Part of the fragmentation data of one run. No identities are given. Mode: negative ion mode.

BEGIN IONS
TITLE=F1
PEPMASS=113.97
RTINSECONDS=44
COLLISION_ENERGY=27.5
114.00 999
END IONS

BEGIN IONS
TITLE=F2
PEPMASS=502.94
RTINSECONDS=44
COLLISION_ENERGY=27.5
161.04 71
178.95 113
221.17 218
262.46 37
263.08 109
280.87 304
340.97 101
400.71 31
425.02 999
442.99 47
467.03 31
484.88 631
END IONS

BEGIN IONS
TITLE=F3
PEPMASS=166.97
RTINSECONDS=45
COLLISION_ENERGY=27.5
106.92 52
122.97 17
123.94 404
125.03 19
166.91 999
END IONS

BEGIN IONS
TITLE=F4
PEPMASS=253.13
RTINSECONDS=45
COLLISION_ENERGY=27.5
86.86 70
89.01 277
90.93 104
101.01 368
113.02 254
118.98 339
124.95 32
130.96 117
142.92 379
148.81 79
150.89 125
160.95 496
178.89 999
END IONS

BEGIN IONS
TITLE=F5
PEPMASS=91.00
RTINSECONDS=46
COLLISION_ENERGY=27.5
58.95 41
71.01 65
89.00 30
90.91 999
END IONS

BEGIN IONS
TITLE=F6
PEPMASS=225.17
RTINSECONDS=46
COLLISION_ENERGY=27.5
154.01 999
155.06 53
162.99 326
181.12 59
207.03 87
END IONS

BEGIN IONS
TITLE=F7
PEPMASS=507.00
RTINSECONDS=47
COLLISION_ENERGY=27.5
253.01 999
END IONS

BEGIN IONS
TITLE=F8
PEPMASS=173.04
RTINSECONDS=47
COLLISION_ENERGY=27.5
130.98 999
154.97 53
156.03 44
172.98 173
END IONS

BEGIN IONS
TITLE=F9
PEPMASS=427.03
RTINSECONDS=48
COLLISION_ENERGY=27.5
131.02 32
173.07 999
END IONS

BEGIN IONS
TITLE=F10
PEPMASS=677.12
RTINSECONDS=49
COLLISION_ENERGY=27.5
220.96 40
280.88 39
322.96 36
340.88 552
383.22 51
424.40 49
425.03 164
443.01 39
503.06 999
END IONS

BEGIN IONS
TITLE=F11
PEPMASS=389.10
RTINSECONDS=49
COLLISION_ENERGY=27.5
164.95 532
285.06 354
328.00 146
372.01 999
END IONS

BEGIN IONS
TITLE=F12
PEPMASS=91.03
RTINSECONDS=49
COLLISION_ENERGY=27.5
59.02 60
70.98 88
88.87 41
90.95 999
END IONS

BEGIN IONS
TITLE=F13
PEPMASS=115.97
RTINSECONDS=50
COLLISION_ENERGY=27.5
59.03 1
59.91 1
96.98 1
100.12 1
116.17 999
END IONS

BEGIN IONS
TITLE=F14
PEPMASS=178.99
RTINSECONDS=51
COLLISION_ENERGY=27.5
77.03 10
135.48 62
136.12 286
136.90 16
161.06 23
178.96 999
END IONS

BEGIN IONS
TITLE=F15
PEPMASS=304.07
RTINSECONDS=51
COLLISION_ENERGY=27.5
148.94 46
221.95 52
224.03 999
225.10 95
259.98 32
END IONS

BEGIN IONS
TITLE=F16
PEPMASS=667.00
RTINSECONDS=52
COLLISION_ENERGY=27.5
221.13 57
323.05 145
324.01 45
340.89 655
341.96 269
424.91 167
425.92 90
503.01 999
504.05 590
545.22 56
546.23 69
587.11 80
588.11 112
604.93 126
605.84 183
END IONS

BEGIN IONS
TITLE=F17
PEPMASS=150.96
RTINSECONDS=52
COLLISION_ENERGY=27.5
73.96 15
107.86 100
109.01 5
150.89 999
END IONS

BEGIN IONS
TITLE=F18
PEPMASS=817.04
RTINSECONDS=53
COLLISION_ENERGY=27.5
323.11 105
341.08 141
424.81 45
503.03 399
545.32 120
586.96 143
605.00 208
664.96 999
END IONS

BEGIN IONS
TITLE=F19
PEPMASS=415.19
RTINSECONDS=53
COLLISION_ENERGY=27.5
119.05 32
131.01 45
142.97 160
149.04 31
160.93 211
178.94 999
219.05 41
221.12 182
235.07 111
253.06 271
261.92 741
263.07 92
280.94 74
323.05 49
340.88 71
END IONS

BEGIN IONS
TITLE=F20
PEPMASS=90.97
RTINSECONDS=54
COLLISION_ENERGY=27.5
59.04 61
70.95 100
88.94 35
90.94 999
END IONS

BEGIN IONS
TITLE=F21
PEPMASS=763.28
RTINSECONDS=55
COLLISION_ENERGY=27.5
221.15 44
323.01 190
332.97 50
340.53 176
341.16 466
342.22 50
346.13 706
383.26 313
424.88 257
425.88 50
442.90 136
485.11 37
502.99 694
504.00 93
545.11 999
546.27 99
587.04 388
588.16 55
601.27 122
665.23 92
666.27 47
745.23 508
END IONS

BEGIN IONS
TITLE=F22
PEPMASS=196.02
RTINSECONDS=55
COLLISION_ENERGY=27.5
134.21 113
134.98 380
151.99 660
178.93 999
END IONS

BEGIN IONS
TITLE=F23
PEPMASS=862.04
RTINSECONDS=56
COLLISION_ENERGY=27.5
323.14 38
340.99 126
424.88 51
503.13 346
545.28 74
587.06 148
604.91 111
647.16 54
664.97 999
END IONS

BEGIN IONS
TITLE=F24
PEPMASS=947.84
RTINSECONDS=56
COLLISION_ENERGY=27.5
353.13 196
383.05 246
482.19 94
503.06 175
530.05 175
532.31 253
615.17 85
647.68 534
664.84 308
666.31 77
744.45 91
747.97 406
749.09 311
763.34 428
764.39 103
875.22 306
902.36 90
928.19 999
END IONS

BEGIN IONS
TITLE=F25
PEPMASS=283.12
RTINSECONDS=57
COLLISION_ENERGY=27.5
150.93 999
151.92 57
END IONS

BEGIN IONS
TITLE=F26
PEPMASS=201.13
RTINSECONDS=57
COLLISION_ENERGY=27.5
156.01 999
END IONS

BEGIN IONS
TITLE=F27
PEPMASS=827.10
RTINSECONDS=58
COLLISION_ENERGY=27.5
323.13 944
340.88 117
424.91 41
443.02 31
502.91 541
545.26 209
587.01 446
604.27 33
604.94 229
664.42 76
665.07 999
707.28 357
749.25 501
766.92 206
808.98 83
END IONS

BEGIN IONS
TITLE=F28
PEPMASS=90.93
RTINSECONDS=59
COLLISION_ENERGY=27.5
59.04 67
70.93 102
88.95 47
91.00 999
END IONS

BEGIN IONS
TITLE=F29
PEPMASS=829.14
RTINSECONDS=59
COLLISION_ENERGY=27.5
323.06 446
324.18 139
340.91 226
342.03 75
425.10 50
502.53 109
503.14 530
504.01 345
545.24 151
546.26 112
587.04 257
588.20 220
604.80 308
605.90 302
665.06 999
665.96 828
707.29 126
708.20 189
749.10 144
750.23 227
767.11 67
768.02 139
END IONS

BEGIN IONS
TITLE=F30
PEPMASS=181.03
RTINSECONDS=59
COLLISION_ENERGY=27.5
122.02 46
136.92 34
138.01 592
139.03 34
180.96 999
END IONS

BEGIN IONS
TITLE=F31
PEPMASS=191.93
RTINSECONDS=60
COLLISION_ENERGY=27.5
147.92 999
END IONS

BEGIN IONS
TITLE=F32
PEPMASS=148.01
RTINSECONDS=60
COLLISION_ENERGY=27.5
91.94 7
103.10 6
103.99 19
105.98 11
118.89 102
119.92 105
120.90 11
128.90 5
129.95 19
146.01 5
147.98 999
END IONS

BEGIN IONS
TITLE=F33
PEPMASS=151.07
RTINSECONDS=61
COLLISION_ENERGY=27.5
50.14 343
99.98 501
120.92 20
121.89 23
123.02 43
133.08 31
136.00 65
150.98 999
END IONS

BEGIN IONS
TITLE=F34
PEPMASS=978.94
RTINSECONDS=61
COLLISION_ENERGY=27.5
503.04 128
604.61 86
665.12 182
749.19 65
767.08 59
826.96 999
END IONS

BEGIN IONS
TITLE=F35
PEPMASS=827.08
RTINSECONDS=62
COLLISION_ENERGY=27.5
323.12 31
340.88 117
383.20 67
442.74 115
485.16 57
503.01 559
545.26 39
586.90 153
665.13 999
707.24 115
749.04 352
766.95 209
END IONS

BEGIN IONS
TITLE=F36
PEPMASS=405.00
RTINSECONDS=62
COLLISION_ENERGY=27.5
150.08 33
150.94 999
272.68 66
282.91 100
END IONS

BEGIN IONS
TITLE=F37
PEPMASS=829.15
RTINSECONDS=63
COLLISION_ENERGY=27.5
323.09 207
324.11 103
340.82 62
442.79 81
485.00 42
486.10 41
503.03 514
504.01 328
545.25 73
546.29 40
586.97 156
587.98 159
604.78 86
606.05 57
665.05 917
666.05 999
707.22 53
708.34 110
749.03 150
750.06 396
767.01 136
768.14 205
END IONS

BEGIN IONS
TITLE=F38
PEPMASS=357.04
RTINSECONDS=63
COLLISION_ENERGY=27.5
277.05 999
278.07 121
END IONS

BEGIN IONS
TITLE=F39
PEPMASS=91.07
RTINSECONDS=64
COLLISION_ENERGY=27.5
58.95 75
70.98 124
88.96 43
90.98 999
END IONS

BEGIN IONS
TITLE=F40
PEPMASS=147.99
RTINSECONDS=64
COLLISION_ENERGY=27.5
56.70 22
72.83 12
75.81 31
92.96 11
100.06 236
104.03 7
105.82 11
119.00 79
120.02 107
128.81 50
147.98 999
END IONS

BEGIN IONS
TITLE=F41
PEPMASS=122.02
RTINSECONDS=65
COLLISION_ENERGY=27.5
77.11 11
78.07 93
121.97 999
END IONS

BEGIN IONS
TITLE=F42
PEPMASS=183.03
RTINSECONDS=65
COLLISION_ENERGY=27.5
164.93 999
END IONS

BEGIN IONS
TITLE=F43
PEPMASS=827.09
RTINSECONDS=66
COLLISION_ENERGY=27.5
341.02 228
383.15 45
425.06 47
443.02 36
503.02 667
545.27 144
586.92 163
604.98 188
665.06 999
707.24 179
748.96 329
767.11 201
END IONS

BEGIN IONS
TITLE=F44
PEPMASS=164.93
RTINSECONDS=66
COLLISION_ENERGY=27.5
120.88 56
136.95 878
138.02 49
146.97 28
148.97 121
164.91 999
END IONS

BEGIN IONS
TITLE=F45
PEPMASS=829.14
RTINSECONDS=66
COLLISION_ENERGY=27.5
340.91 183
342.11 58
383.24 37
442.74 62
443.72 51
485.07 44
503.00 485
504.02 406
545.24 56
546.40 37
587.23 109
587.97 66
605.10 53
605.92 98
665.01 754
666.05 999
707.53 53
708.38 71
749.05 141
750.02 273
767.17 136
768.14 186
END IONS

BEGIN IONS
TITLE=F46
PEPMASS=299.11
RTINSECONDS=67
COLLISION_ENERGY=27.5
167.01 999
167.99 50
END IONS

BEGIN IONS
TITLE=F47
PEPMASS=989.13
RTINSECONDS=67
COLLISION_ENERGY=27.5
323.05 241
502.36 30
502.97 114
545.26 36
587.13 108
664.50 68
665.16 470
707.17 132
748.98 156
766.98 158
826.62 187
827.26 999
869.21 80
911.17 112
929.01 44
END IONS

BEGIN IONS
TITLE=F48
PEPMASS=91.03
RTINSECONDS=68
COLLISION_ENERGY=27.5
58.89 72
70.88 106
88.93 60
90.89 999
END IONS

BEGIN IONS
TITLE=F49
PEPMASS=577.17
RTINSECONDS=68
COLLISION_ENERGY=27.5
179.04 161
221.06 165
280.59 43
323.17 60
341.03 161
383.13 999
384.16 46
397.33 404
398.27 38
415.26 88
442.66 48
END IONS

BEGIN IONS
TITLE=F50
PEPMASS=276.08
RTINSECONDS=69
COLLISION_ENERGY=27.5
100.94 322
113.97 317
142.91 65
156.12 79
160.89 658
185.97 999
206.05 43
216.01 164
257.47 35
258.19 32
END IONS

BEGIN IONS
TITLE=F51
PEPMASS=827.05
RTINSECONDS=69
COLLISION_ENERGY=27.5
340.97 125
383.22 120
442.81 111
485.21 337
503.02 559
545.27 310
587.00 260
604.96 180
647.14 42
664.48 124
665.15 742
707.23 73
748.68 177
749.28 999
767.00 165
808.52 58
809.13 432
END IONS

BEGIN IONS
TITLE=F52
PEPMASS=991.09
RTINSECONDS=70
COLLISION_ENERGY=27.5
383.16 64
384.19 32
485.14 612
486.22 469
605.00 113
606.20 147
665.06 326
666.00 452
707.29 50
708.30 79
749.06 102
750.14 253
766.94 42
767.97 90
827.13 473
828.10 999
869.43 31
870.39 119
911.33 108
912.11 317
930.01 110
END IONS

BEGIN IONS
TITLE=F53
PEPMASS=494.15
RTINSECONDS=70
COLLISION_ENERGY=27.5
142.98 95
160.42 67
161.11 490
221.24 35
228.25 34
272.59 41
273.31 71
276.13 40
276.91 157
316.01 45
413.18 175
414.22 76
434.30 999
449.30 350
450.17 63
454.57 454
455.27 673
463.95 970
476.20 170
485.28 356
END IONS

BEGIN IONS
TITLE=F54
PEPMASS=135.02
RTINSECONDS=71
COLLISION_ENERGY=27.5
90.92 50
91.94 46
93.00 7
134.94 999
END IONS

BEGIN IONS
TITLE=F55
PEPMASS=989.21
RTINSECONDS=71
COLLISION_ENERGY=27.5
383.22 61
442.85 32
485.28 330
503.15 153
545.29 81
587.03 34
604.99 260
647.01 39
665.07 999
707.36 96
749.03 270
767.15 107
827.04 854
869.18 72
911.09 300
929.09 107
END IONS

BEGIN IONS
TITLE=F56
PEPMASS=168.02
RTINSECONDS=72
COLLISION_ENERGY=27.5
124.02 999
147.95 714
END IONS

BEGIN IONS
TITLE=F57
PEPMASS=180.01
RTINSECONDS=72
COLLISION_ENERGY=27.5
92.93 114
119.05 131
135.97 125
162.93 999
164.07 96
179.97 153
END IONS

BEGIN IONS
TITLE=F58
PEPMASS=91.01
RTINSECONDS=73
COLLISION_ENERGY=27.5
59.03 64
70.96 80
88.95 50
90.94 999
END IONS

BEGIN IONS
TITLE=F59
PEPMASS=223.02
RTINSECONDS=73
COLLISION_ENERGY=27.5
205.00 283
206.00 999
END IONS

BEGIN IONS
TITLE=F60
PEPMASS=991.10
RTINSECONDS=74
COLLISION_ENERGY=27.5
383.16 47
485.09 351
486.14 328
502.97 130
504.03 101
605.02 129
605.99 177
665.05 492
666.03 824
707.46 54
708.28 75
749.19 141
750.02 270
766.83 39
767.59 47
768.25 124
827.24 372
828.04 999
870.31 143
911.30 92
912.10 437
929.96 212
END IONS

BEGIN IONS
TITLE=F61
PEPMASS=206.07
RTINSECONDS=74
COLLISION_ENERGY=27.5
107.91 65
143.89 31
161.99 999
177.02 141
187.92 629
END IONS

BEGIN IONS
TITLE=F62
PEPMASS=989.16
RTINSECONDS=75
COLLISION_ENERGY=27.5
383.19 92
485.16 730
503.01 65
604.94 254
665.06 704
707.28 86
749.15 278
767.00 102
827.00 999
869.23 89
911.12 255
929.04 91
END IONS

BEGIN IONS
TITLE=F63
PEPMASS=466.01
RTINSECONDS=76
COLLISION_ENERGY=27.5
162.10 81
187.91 65
205.10 66
206.01 203
223.03 999
END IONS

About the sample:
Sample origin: Rattus norvegicus
Instrument: Thermo Q Exactive Orbitrap
Study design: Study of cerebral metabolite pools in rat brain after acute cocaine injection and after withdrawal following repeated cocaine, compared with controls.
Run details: material: brain tissue; method: negative mode, reversed phase C18-PFP; chromatography: Reversed phase; ACE Excel 2 C18-PFP (100 x 2.1mm, 2um)
Study: Cocaine administration and withdrawal
Accession: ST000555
